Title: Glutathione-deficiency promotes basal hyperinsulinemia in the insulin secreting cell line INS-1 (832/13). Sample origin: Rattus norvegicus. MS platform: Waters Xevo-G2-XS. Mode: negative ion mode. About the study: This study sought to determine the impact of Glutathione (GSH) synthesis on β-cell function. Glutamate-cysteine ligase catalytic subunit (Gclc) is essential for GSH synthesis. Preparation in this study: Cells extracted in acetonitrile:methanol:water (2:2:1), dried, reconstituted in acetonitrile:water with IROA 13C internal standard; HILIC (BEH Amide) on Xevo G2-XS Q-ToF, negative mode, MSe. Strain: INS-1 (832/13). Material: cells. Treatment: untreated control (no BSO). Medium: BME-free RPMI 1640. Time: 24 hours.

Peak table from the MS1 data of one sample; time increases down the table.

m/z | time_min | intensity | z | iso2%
93.033 | 0.64 | 3.3e4 | - | -
115.074 | 0.64 | 9.8e3 | - | -
351.252 | 0.65 | 3.3e4 | 1 | -
585.485 | 0.65 | 2.1e4 | - | -
365.267 | 0.65 | 1.8e4 | - | -
248.973 | 0.65 | 1.4e4 | - | -
349.235 | 0.65 | 1.3e4 | - | -
267.234 | 0.65 | 3.3e4 | - | -
804.529 | 0.65 | 2.9e4 | - | -
171.011 | 0.65 | 2.3e4 | - | -
279.536 | 0.65 | 8.7e3 | - | -
802.514 | 0.65 | 7.8e3 | - | -
347.220 | 0.65 | 7.3e3 | - | -
557.455 | 0.66 | 2.3e4 | 1 | -
174.021 | 0.66 | 7.6e3 | - | -
256.525 | 0.66 | 3.7e4 | - | -
340.207 | 0.66 | 2.8e4 | - | -
200.012 | 0.66 | 2.5e4 | 1 | -
531.439 | 0.66 | 2.0e4 | 1 | -
811.675 | 0.66 | 1.0e4 | 1 | -
258.243 | 0.66 | 1.0e4 | - | -
601.441 | 0.66 | 9.0e3 | - | -
555.435 | 0.66 | 7.3e3 | - | -
549.427 | 0.66 | 6.6e3 | 1 | -
575.463 | 0.66 | 6.6e3 | 1 | -
839.710 | 0.66 | 5.5e3 | 1 | -
323.218 | 0.67 | 7.9e4 | 1 | -
337.234 | 0.67 | 4.4e4 | 1 | -
373.201 | 0.67 | 8.7e3 | - | -
573.445 | 0.67 | 6.4e3 | - | -
367.146 | 0.67 | 3.1e4 | 1 | -
211.097 | 0.67 | 6.7e3 | - | -
505.423 | 0.68 | 4.2e4 | 1 | -
182.044 | 0.68 | 3.1e4 | - | -
251.201 | 0.68 | 2.4e4 | 1 | -
138.055 | 0.68 | 9.3e3 | - | -
239.201 | 0.68 | 7.5e3 | - | -
519.442 | 0.68 | 6.8e3 | - | -
158.060 | 0.68 | 2.3e4 | - | -
477.391 | 0.68 | 2.0e4 | 1 | -
247.039 | 0.68 | 1.8e4 | - | -
212.223 | 0.68 | 1.5e4 | - | -
248.970 | 0.68 | 1.3e4 | - | -
119.015 | 0.68 | 1.1e4 | - | -
232.925 | 0.68 | 9.4e3 | - | -
135.044 | 0.68 | 7.1e3 | - | -
135.969 | 0.68 | 5.1e3 | - | -
213.186 | 0.69 | 7.1e4 | 1 | -
225.184 | 0.69 | 7.1e4 | 1 | -
172.956 | 0.69 | 1.5e4 | - | -
167.060 | 0.69 | 7.8e3 | - | -
503.405 | 0.69 | 5.4e3 | - | -
661.518 | 0.69 | 6.5e4 | 1 | -
154.946 | 0.69 | 1.8e4 | - | -
263.023 | 0.69 | 1.5e4 | - | -
776.782 | 0.69 | 1.4e4 | - | -
321.209 | 0.69 | 1.3e4 | - | -
196.993 | 0.69 | 9.2e3 | - | -
223.170 | 0.69 | 7.3e3 | - | -
802.520 | 0.69 | 6.9e3 | - | -
546.245 | 0.69 | 5.3e3 | - | -
277.179 | 0.70 | 7.0e4 | 1 | -
675.536 | 0.70 | 5.6e4 | 1 | 24
364.178 | 0.70 | 3.2e4 | - | -
193.089 | 0.70 | 2.4e4 | - | -
343.157 | 0.70 | 1.8e4 | 1 | -
197.153 | 0.70 | 1.8e4 | - | -
683.502 | 0.70 | 1.1e4 | 1 | -
697.517 | 0.70 | 9.8e3 | - | -
210.062 | 0.70 | 8.5e3 | - | -
122.974 | 0.70 | 7.6e3 | - | -
249.148 | 0.71 | 2.5e4 | - | -
189.033 | 0.71 | 2.1e4 | - | -
421.327 | 0.71 | 1.8e4 | - | -
234.565 | 0.71 | 1.5e4 | - | -
360.148 | 0.71 | 1.3e4 | - | -
230.047 | 0.71 | 1.3e4 | - | -
411.291 | 0.71 | 1.3e4 | - | -
399.310 | 0.71 | 1.3e4 | - | -
378.166 | 0.71 | 1.3e4 | - | -
341.267 | 0.71 | 1.2e4 | - | -
462.322 | 0.71 | 9.3e3 | - | -
377.196 | 0.71 | 7.4e3 | - | -
495.280 | 0.71 | 6.0e3 | - | -
419.255 | 0.71 | 7.9e4 | - | -
417.240 | 0.71 | 5.0e4 | 1 | -
313.238 | 0.71 | 3.8e4 | - | -
597.292 | 0.71 | 3.2e4 | - | -
463.224 | 0.71 | 1.3e4 | - | -
599.306 | 0.71 | 1.2e4 | - | -
363.159 | 0.71 | 9.9e3 | - | -
203.054 | 0.71 | 6.1e3 | - | -
391.223 | 0.72 | 7.6e4 | - | -
402.298 | 0.72 | 4.8e4 | - | -
341.159 | 0.72 | 4.6e4 | - | -
257.175 | 0.72 | 3.9e4 | - | -
759.516 | 0.72 | 3.4e4 | - | -
396.346 | 0.72 | 2.7e4 | - | -
430.332 | 0.72 | 2.6e4 | - | -
319.226 | 0.72 | 2.4e4 | - | -
394.333 | 0.72 | 2.4e4 | - | -
428.316 | 0.72 | 2.3e4 | - | -
587.344 | 0.72 | 1.7e4 | - | -
371.278 | 0.72 | 1.0e4 | - | -
549.330 | 0.72 | 6.8e4 | - | -
482.293 | 0.72 | 6.2e4 | - | -
519.148 | 0.72 | 5.5e4 | - | -
129.054 | 0.72 | 4.7e4 | - | -
310.172 | 0.72 | 3.6e4 | - | -
192.114 | 0.72 | 3.5e4 | - | -
691.455 | 0.72 | 3.3e4 | 1 | -
551.350 | 0.72 | 3.2e4 | - | -
305.186 | 0.72 | 3.0e4 | - | -
733.496 | 0.72 | 3.0e4 | - | -
459.273 | 0.72 | 2.5e4 | - | -
207.136 | 0.72 | 2.3e4 | - | -
527.346 | 0.72 | 2.1e4 | - | -
461.306 | 0.72 | 2.1e4 | - | -
407.258 | 0.72 | 2.0e4 | - | -
241.572 | 0.72 | 1.3e4 | - | -
386.270 | 0.72 | 1.0e4 | - | -
356.279 | 0.73 | 7.1e4 | - | -
528.268 | 0.73 | 4.3e4 | - | -
190.086 | 0.73 | 4.3e4 | - | -
434.211 | 0.73 | 3.8e4 | - | -
382.295 | 0.73 | 3.8e4 | - | -
177.090 | 0.73 | 3.5e4 | - | -
187.132 | 0.73 | 3.4e4 | - | -
312.253 | 0.73 | 3.3e4 | - | -
263.139 | 0.73 | 3.2e4 | - | -
243.195 | 0.73 | 3.0e4 | - | -
406.259 | 0.73 | 2.9e4 | - | -
338.269 | 0.73 | 2.7e4 | - | -
239.128 | 0.73 | 2.3e4 | - | -
393.237 | 0.73 | 1.9e4 | - | -
425.361 | 0.73 | 1.9e4 | - | -
508.302 | 0.73 | 1.8e4 | - | -
404.281 | 0.73 | 1.8e4 | - | -
411.347 | 0.73 | 1.6e4 | - | -
173.116 | 0.73 | 1.5e4 | - | -
328.235 | 0.73 | 1.5e4 | - | -
467.409 | 0.73 | 1.2e4 | - | -
481.425 | 0.73 | 9.6e3 | - | -
922.656 | 0.73 | 8.0e4 | 1 | -
370.293 | 0.73 | 5.1e4 | - | -
315.254 | 0.73 | 4.4e4 | - | -
898.652 | 0.73 | 4.4e4 | 1 | -
180.066 | 0.73 | 3.5e4 | - | -
414.264 | 0.73 | 3.1e4 | - | -
904.604 | 0.73 | 3.1e4 | 1 | -
906.622 | 0.73 | 1.9e4 | 1 | -
811.565 | 0.73 | 1.6e4 | - | -
453.392 | 0.73 | 1.4e4 | - | -
554.286 | 0.73 | 1.3e4 | - | -
970.641 | 0.73 | 1.3e4 | - | -
889.579 | 0.73 | 1.2e4 | - | -
316.252 | 0.73 | 1.2e4 | - | -
359.162 | 0.73 | 1.0e4 | - | -
695.330 | 0.73 | 1.0e4 | - | -
445.269 | 0.73 | 9.8e3 | - | -
667.432 | 0.73 | 9.0e3 | - | -
880.605 | 0.74 | 7.8e4 | 1 | 29
872.638 | 0.74 | 5.7e4 | 1 | -
896.633 | 0.74 | 4.0e4 | - | -
509.286 | 0.74 | 3.9e4 | - | -
799.541 | 0.74 | 3.5e4 | - | -
848.561 | 0.74 | 3.1e4 | - | -
732.490 | 0.74 | 3.0e4 | - | -
836.552 | 0.74 | 3.0e4 | 1 | -
808.575 | 0.74 | 3.0e4 | - | -
384.309 | 0.74 | 2.2e4 | - | -
914.683 | 0.74 | 1.7e4 | - | -
694.479 | 0.74 | 1.6e4 | - | -
860.626 | 0.74 | 1.4e4 | - | -
436.285 | 0.74 | 1.2e4 | - | -
705.469 | 0.74 | 1.1e4 | - | -
357.278 | 0.74 | 1.1e4 | - | -
764.801 | 0.74 | 7.0e4 | - | -
762.786 | 0.74 | 6.5e4 | - | -
700.494 | 0.74 | 6.1e4 | 1 | -
756.553 | 0.74 | 6.1e4 | 1 | -
695.464 | 0.74 | 5.6e4 | 1 | -
894.618 | 0.74 | 5.5e4 | 1 | -
726.516 | 0.74 | 5.2e4 | - | -
870.614 | 0.74 | 4.6e4 | - | -
788.809 | 0.74 | 4.2e4 | - | -
748.804 | 0.74 | 4.1e4 | - | -
758.509 | 0.74 | 3.4e4 | - | -
849.569 | 0.74 | 2.9e4 | - | -
847.583 | 0.74 | 2.7e4 | - | -
862.560 | 0.74 | 2.7e4 | 1 | -
810.549 | 0.74 | 2.2e4 | - | -
462.298 | 0.74 | 1.7e4 | - | -
704.468 | 0.74 | 1.6e4 | - | -
722.783 | 0.74 | 1.3e4 | - | -
659.462 | 0.74 | 1.1e4 | - | -
697.481 | 0.75 | 6.7e4 | 1 | -
728.522 | 0.75 | 6.2e4 | 1 | -
699.495 | 0.75 | 5.3e4 | - | -
702.506 | 0.75 | 4.9e4 | 1 | -
